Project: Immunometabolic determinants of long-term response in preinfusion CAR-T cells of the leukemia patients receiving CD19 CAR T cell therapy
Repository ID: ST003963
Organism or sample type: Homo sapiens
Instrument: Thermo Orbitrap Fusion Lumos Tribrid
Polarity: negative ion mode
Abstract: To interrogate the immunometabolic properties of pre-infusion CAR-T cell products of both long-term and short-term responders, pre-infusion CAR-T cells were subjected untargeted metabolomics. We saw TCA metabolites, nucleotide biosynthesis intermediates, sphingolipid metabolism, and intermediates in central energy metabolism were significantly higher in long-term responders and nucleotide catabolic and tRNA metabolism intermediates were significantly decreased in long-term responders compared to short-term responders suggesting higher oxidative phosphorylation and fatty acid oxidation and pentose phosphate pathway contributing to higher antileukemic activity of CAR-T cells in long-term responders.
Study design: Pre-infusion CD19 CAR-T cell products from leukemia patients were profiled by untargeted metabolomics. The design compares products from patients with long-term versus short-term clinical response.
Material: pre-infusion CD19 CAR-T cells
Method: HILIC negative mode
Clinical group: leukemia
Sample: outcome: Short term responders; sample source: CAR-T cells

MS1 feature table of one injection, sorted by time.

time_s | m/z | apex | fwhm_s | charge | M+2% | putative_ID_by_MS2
880 | 85.004 | 1.4e6 | 142 | - | - | C2HN2O2-
881 | 155.002 | 2.0e6 | 118 | - | - |
881 | 135.945 | 5.1e5 | 53 | 1 | - |
888 | 172.958 | 1.1e6 | 126 | - | - |
889 | 202.089 | 4.1e5 | 5 | - | - |
890 | 196.995 | 6.6e5 | 97 | - | - |
891 | 112.986 | 6.2e6 | 131 | - | - |
892 | 293.176 | 7.4e5 | 137 | - | - | C17H25O4-
892 | 135.945 | 5.7e5 | 8 | - | - |
896 | 119.035 | 5.5e5 | 225 | - | - |
897 | 135.945 | 5.8e5 | 5 | - | - |
897 | 121.030 | 3.8e5 | 70 | - | - |
897 | 141.017 | 7.7e5 | 9 | - | - |
898 | 287.994 | 4.3e6 | 66 | - | - |
898 | 116.929 | 1.9e6 | 162 | - | - |
898 | 158.939 | 1.0e6 | 123 | - | - |
